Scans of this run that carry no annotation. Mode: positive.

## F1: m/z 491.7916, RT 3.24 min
89.060 85
133.086 95
166.090 32
177.110 76
188.103 63
210.116 72
221.141 34
232.131 51
483.280 100
483.784 68

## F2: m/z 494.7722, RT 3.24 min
89.062 14
133.086 16
166.090 22
177.113 12
188.105 11
232.134 17
483.282 20
491.765 17
492.264 13
494.772 100

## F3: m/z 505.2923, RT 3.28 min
89.060 100
133.086 78
144.077 36
166.089 46
177.112 64
188.102 26
199.125 28
210.118 23
221.138 41
232.130 19

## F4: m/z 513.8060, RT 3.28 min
89.060 79
133.086 100
177.110 47
188.105 34
210.119 43
232.128 67
254.138 23
494.799 21
505.294 83
505.796 47

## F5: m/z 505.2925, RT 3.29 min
89.060 99
133.085 100
144.076 35
155.101 40
166.090 63
177.111 61
188.102 65
210.115 59
221.138 40
494.303 26

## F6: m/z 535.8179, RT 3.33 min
89.060 44
133.085 100
166.091 50
177.111 60
188.102 34
210.116 35
524.830 42
527.306 56
527.800 34
535.813 74

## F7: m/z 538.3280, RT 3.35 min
89.060 84
102.069 16
124.081 13
133.085 100
146.092 12
155.100 37
177.112 77
199.125 23
221.137 27
243.151 17

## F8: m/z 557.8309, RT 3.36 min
89.061 44
133.085 88
166.090 65
177.109 40
188.104 33
232.132 46
254.143 28
549.321 100
549.821 70
550.322 27

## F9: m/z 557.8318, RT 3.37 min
89.061 40
133.086 100
144.080 41
177.111 52
210.119 61
221.137 51
547.342 40
549.316 58
549.819 40
557.827 74

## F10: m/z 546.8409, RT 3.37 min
89.061 98
133.087 100
177.115 40
188.102 54
199.126 48
221.139 29
243.152 37
265.166 25
544.294 30
545.290 34

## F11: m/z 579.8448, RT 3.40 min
89.060 60
133.083 53
144.077 21
177.112 36
188.100 29
221.135 25
254.138 26
571.333 63
571.839 50
579.841 100

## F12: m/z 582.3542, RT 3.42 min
87.045 14
89.060 79
124.082 12
133.086 100
155.098 37
177.113 93
199.125 39
221.138 50
243.150 29
265.162 10

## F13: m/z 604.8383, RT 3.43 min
89.060 12
133.085 24
166.090 12
210.113 9
593.344 21
593.846 13
601.857 24
602.356 20
602.866 13
604.839 100

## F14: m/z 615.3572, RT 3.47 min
89.060 31
133.085 100
166.090 27
177.111 43
188.102 25
210.116 30
221.140 23
232.129 26
283.171 47
613.369 33

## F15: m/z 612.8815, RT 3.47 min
89.058 37
102.068 16
133.086 83
177.112 20
184.072 15
188.104 20
210.115 18
221.140 27
609.321 18
611.356 100

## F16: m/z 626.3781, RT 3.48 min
89.061 10
133.085 26
155.099 11
177.112 18
199.123 7
221.137 10
541.008 8
623.032 100
623.876 10
624.031 23

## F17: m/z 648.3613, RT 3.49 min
89.059 7
133.084 8
166.091 4
177.111 6
637.366 12
637.868 9
645.359 9
645.881 38
646.380 19
648.361 100

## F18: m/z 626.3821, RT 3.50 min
89.059 20
133.086 24
177.111 17
199.126 5
221.139 9
243.153 7
243.943 5
622.033 5
623.031 100
624.033 26

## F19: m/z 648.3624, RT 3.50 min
89.061 14
133.085 12
188.106 10
254.144 11
637.371 11
637.873 7
645.350 13
645.881 20
646.384 14
648.364 100

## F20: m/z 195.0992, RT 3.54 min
89.061 8
117.040 11
128.046 8
128.982 6
135.041 8
161.062 9
167.045 7
175.061 8
185.088 12
195.101 100

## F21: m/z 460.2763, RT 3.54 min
89.060 100
133.084 83
144.075 68
146.095 28
155.103 28
166.089 49
177.110 67
188.104 49
210.116 34
221.139 30

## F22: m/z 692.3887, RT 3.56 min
89.059 8
133.088 9
177.113 6
265.164 8
367.212 8
681.400 10
689.376 11
689.906 40
690.414 33
692.386 100

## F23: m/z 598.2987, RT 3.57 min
124.998 14
133.087 7
181.052 6
184.072 100
221.149 9
232.131 6
235.131 5
595.363 44
596.347 23
598.298 80

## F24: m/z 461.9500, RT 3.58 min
80.055 20
87.045 11
89.060 87
102.068 20
124.080 27
133.086 100
146.094 13
155.098 32
177.113 45
199.127 10

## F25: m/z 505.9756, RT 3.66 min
89.060 57
102.067 23
124.079 30
133.086 100
146.093 17
155.099 45
168.106 10
177.111 60
199.123 21
221.140 9

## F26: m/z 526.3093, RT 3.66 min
89.059 99
133.086 94
155.096 26
166.088 69
177.111 100
188.100 65
199.128 40
221.136 41
232.137 53
523.313 29

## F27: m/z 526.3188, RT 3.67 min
89.060 100
124.081 20
133.085 94
144.076 25
166.088 38
177.112 74
188.103 48
199.124 28
254.142 24
523.284 21

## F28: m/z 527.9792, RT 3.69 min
89.059 74
133.086 100
144.076 52
155.099 38
166.089 33
177.111 66
199.125 38
210.118 32
221.138 38
526.285 35

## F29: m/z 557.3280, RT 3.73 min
89.060 83
133.084 100
144.077 28
146.094 20
155.099 17
166.088 33
177.112 39
188.102 20
221.138 34
254.145 19

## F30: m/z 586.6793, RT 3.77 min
80.054 33
89.060 89
124.080 48
133.085 100
144.077 32
146.094 37
166.089 39
188.105 33
221.138 49
243.152 37

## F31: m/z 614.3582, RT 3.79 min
89.060 60
133.085 100
144.077 45
166.091 41
177.116 39
184.079 27
221.137 30
232.127 30
611.347 42
612.699 29

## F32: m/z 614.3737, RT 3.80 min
89.061 100
102.068 31
133.085 78
146.093 31
177.113 61
221.139 29
254.144 27
279.837 22
610.835 24
611.331 33

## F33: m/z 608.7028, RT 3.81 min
80.054 16
89.059 66
124.081 31
133.086 100
146.094 17
155.099 29
177.113 70
199.124 47
221.139 39
243.152 18

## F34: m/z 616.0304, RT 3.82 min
80.054 33
89.060 52
133.086 100
177.113 61
245.935 57
267.938 32
331.957 36
475.996 29
540.004 30
616.021 43

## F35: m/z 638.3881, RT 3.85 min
89.060 77
102.067 39
124.081 38
133.086 100
146.093 28
155.101 51
177.112 52
199.125 53
221.139 33
265.165 18

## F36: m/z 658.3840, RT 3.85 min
89.060 98
124.081 40
133.085 100
144.078 59
155.098 44
166.087 51
177.114 46
221.137 49
265.165 38
658.378 96

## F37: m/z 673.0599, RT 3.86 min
89.058 38
133.085 100
144.077 30
166.090 31
177.114 41
188.100 62
199.124 32
221.137 31
669.397 48
671.397 29

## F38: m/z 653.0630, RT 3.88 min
89.059 80
124.083 29
131.068 18
133.086 100
146.095 46
155.099 43
177.115 62
221.138 57
651.338 20
651.375 26

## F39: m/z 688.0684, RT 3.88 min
89.059 72
133.087 100
144.077 21
166.089 26
177.111 58
188.102 30
682.051 23
686.086 44
686.420 29
688.065 49

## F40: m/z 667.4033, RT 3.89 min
89.059 77
133.087 80
155.098 21
168.106 23
177.112 100
199.125 18
221.139 58
243.149 32
287.172 18
292.843 19

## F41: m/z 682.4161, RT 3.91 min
89.060 100
102.069 18
124.080 32
133.085 61
146.089 20
177.112 88
199.125 31
221.138 70
243.156 16
279.843 17

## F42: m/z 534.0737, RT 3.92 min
89.060 86
102.067 36
124.081 48
133.086 100
146.095 28
155.099 33
168.109 12
177.112 68
199.125 13
221.141 18

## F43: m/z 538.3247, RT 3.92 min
89.060 82
102.067 31
124.082 39
133.086 100
146.094 26
155.096 27
166.090 39
177.114 55
188.103 26
221.138 32

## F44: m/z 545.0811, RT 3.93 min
89.060 84
102.067 32
124.081 47
133.086 94
146.094 33
155.099 47
168.106 21
177.112 100
199.124 24
221.138 34

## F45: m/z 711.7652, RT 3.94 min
89.059 66
111.074 15
133.086 100
155.099 32
166.088 24
177.113 60
221.140 26
243.152 33
265.166 19
287.178 17

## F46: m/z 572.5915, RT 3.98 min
89.059 100
102.067 23
133.085 70
144.077 28
155.099 29
166.089 25
177.113 52
199.124 28
210.120 23
221.139 34

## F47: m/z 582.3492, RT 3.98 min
89.060 100
102.068 19
133.086 98
146.095 34
155.099 22
166.092 22
177.112 46
188.107 18
221.140 28
579.351 18

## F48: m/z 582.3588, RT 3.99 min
87.045 21
89.060 60
102.068 22
124.081 48
133.085 100
155.098 19
177.113 91
221.138 28
579.348 31
580.315 43

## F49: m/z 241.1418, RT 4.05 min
89.022 7
124.075 6
147.046 6
166.087 8
183.145 6
183.970 8
199.148 6
222.125 14
223.132 6
241.143 100

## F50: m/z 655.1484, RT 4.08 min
80.055 32
89.059 99
102.068 36
133.086 100
146.093 43
155.100 39
177.113 69
199.125 36
221.138 31
243.149 24

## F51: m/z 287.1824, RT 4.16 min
116.052 7
121.101 7
160.067 9
161.153 8
196.056 6
199.062 8
219.113 8
252.232 9
271.206 10
287.181 100

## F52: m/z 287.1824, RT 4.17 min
79.052 9
93.067 16
116.057 12
168.117 10
188.098 9
198.068 10
205.119 10
237.096 9
245.867 10
287.184 100

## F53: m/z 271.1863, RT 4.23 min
95.086 9
113.096 6
116.050 13
119.081 7
143.052 11
160.988 7
191.193 6
231.113 8
269.200 7
271.188 100

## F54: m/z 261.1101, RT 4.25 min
107.047 13
116.103 6
177.130 6
180.051 6
184.067 6
203.188 8
207.109 6
218.159 7
233.118 6
261.110 100

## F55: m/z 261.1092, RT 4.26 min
109.101 76
177.115 100
191.019 81
197.187 97
214.084 78
221.117 78
232.181 76
244.101 89
244.208 81
257.079 89

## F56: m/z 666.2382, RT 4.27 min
89.061 73
102.067 41
124.079 38
133.086 100
146.095 17
155.098 43
177.114 74
199.125 15
221.141 15
243.154 21

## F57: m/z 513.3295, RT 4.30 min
80.055 13
87.047 13
89.059 22
115.075 12
133.086 27
177.110 24
240.230 67
241.239 29
511.253 20
513.328 100

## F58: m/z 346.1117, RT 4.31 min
159.084 10
169.009 11
181.084 21
182.089 11
189.010 10
230.060 70
231.058 16
292.150 13
309.186 10
346.113 100

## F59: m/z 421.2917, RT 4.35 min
112.097 4
153.095 4
361.219 3
379.117 4
397.970 3
403.231 3
403.285 4
419.216 6
419.267 28
421.291 100

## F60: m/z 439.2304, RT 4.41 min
101.058 8
155.108 10
182.129 9
205.102 8
233.133 9
237.153 9
239.166 9
437.226 9
437.263 17
439.228 100

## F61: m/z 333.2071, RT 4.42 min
109.104 84
123.044 71
131.085 82
168.075 65
191.075 67
201.125 61
245.175 63
302.075 63
314.249 86
331.189 100

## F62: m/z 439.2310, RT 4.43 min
171.135 10
171.163 10
180.005 9
197.076 10
282.220 10
309.171 9
347.130 9
429.202 9
437.285 9
439.227 100

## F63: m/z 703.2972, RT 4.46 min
87.045 20
89.060 63
102.067 31
124.081 26
133.087 100
155.099 29
168.109 23
177.113 99
199.127 29
221.140 34

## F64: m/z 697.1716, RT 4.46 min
87.045 23
89.059 67
102.066 22
124.079 18
133.087 100
146.093 21
177.114 54
199.125 17
221.139 40
265.162 18

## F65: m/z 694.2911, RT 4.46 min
80.055 21
89.060 67
124.081 31
133.086 100
146.093 47
166.090 23
177.112 37
199.125 21
221.138 49
254.141 20

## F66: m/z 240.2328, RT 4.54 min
89.060 8
127.114 7
133.992 6
135.069 9
147.118 5
152.070 8
186.984 5
191.861 5
215.067 6
240.231 100

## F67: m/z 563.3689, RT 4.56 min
131.088 8
177.111 9
197.116 8
223.119 8
251.130 7
265.155 7
447.271 11
561.266 9
561.336 40
563.374 100

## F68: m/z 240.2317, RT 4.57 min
79.064 9
99.028 8
133.085 7
146.108 9
169.020 9
176.098 9
177.115 7
213.085 8
223.177 7
240.234 100

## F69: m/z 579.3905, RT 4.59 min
177.110 26
190.121 25
249.155 15
373.185 17
427.115 18
461.279 18
505.277 18
564.842 16
576.358 47
577.333 100

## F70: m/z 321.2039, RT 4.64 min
123.115 10
171.140 39
193.123 19
256.211 13
273.219 30
301.216 35
319.152 14
319.192 38
319.226 30
321.200 100

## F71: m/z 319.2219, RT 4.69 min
120.998 3
179.118 3
207.190 3
212.240 3
229.180 3
264.132 3
280.148 3
301.209 3
317.207 6
319.225 100

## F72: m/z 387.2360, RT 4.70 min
217.083 3
229.075 3
267.077 3
280.143 3
303.158 3
339.723 3
371.228 4
385.148 6
385.286 7
387.234 100

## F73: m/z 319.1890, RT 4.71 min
167.079 6
211.113 6
212.236 6
269.125 5
271.151 4
273.218 6
309.669 4
317.169 8
317.205 11
319.188 100

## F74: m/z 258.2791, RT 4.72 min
95.087 4
121.065 5
142.079 4
156.078 4
198.220 4
198.919 4
211.225 5
212.203 4
248.957 4
258.281 100

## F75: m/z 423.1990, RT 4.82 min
81.071 12
107.101 11
221.028 11
221.128 11
328.033 12
378.266 11
407.307 20
421.199 13
421.239 17
423.202 100

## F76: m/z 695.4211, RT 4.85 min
133.091 6
147.098 5
177.113 6
184.070 8
189.132 6
571.100 5
678.459 5
692.747 5
693.405 7
695.420 100

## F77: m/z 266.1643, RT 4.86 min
128.988 9
130.999 16
144.986 8
149.015 10
175.007 11
223.130 11
233.102 9
247.121 11
249.182 9
266.166 100

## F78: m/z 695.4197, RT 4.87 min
87.046 9
124.999 9
199.133 10
202.073 10
316.283 10
367.186 9
655.368 9
692.373 9
693.381 20
695.417 100

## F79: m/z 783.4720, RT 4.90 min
301.101 9
427.134 9
459.277 10
474.285 9
490.818 9
549.826 9
779.517 17
780.457 14
781.443 24
783.472 100

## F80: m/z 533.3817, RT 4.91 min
104.108 10
113.058 14
123.065 11
124.082 10
267.156 11
333.197 16
530.365 12
531.295 17
531.360 67
533.379 100

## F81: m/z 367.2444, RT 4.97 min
114.054 10
116.055 10
146.997 10
207.052 10
219.127 10
243.145 10
327.264 10
348.030 11
365.201 12
367.246 100

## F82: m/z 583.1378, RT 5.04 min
116.053 16
133.087 5
303.062 100
304.069 22
305.059 7
581.356 5

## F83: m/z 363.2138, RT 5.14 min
99.083 14
102.090 11
133.101 7
184.149 7
185.207 8
240.228 18
241.224 7
344.160 7
361.204 9
363.212 100

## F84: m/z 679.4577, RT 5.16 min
87.045 12
89.060 13
133.085 16
177.110 15
184.072 9
676.410 9
677.337 9
677.395 10
677.448 17
679.461 100

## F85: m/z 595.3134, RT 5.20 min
133.088 15
134.093 12
143.109 13
147.103 10
173.117 10
175.099 9
177.116 10
315.196 12
593.320 23
595.309 100

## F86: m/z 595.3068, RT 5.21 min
89.060 18
129.060 13
173.108 14
189.112 13
190.121 16
393.057 13
408.206 15
592.350 14
593.332 25
595.312 100

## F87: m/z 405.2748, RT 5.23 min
107.087 6
149.145 8
233.159 6
233.201 6
245.066 8
263.213 7
379.755 6
399.148 5
403.278 24
405.274 100

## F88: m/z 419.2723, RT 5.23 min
105.069 6
151.095 5
211.146 5
212.069 5
226.192 5
226.214 7
285.158 5
361.065 5
417.251 7
419.276 100

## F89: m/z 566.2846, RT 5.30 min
89.059 8
117.092 8
124.083 10
233.156 8
260.155 8
448.295 8
557.826 9
563.349 38
564.359 15
566.285 100

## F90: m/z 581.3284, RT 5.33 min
119.084 6
133.098 9
155.098 6
175.097 8
177.112 7
267.160 10
393.228 11
578.384 12
579.348 24
581.335 100

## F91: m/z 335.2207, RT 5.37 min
89.058 5
187.009 19
201.166 21
213.166 6
247.165 10
271.214 8
299.198 6
317.212 7
333.208 13
335.219 100

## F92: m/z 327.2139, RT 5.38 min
77.009 7
156.071 6
159.115 6
199.149 7
254.249 8
287.164 6
289.230 6
308.267 7
325.185 13
327.216 100

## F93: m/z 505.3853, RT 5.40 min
225.098 43
283.285 10
350.316 93
351.321 38
359.278 9
502.225 8
502.285 9
503.282 10
503.354 38
505.383 100

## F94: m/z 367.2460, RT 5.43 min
87.057 2
113.098 2
194.129 3
197.076 3
241.049 2
281.293 4
331.185 2
365.201 4
365.320 5
367.245 100

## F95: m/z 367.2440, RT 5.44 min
109.102 7
125.096 6
158.059 6
159.111 6
161.132 8
197.136 7
281.297 10
365.225 9
365.329 7
367.244 100

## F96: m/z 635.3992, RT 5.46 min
89.058 5
171.115 5
177.111 4
271.142 3
597.338 3
632.341 3
633.362 6
633.417 5
633.703 3
635.397 100

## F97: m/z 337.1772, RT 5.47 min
93.069 10
184.075 12
195.114 10
209.133 8
213.100 8
243.196 11
251.126 11
275.163 9
306.146 8
337.178 100

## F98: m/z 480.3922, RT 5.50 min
109.066 9
199.174 9
200.105 17
229.118 14
281.294 9
350.317 82
351.325 12
458.178 9
478.409 37
480.395 100

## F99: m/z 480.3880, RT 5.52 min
184.072 10
200.105 14
221.144 8
240.266 10
281.296 15
337.282 9
350.317 58
432.264 8
478.410 18
480.392 100

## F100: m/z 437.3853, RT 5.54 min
114.053 5
149.130 5
155.083 6
157.096 54
240.272 6
320.299 7
435.285 14
435.323 16
435.376 24
437.384 100
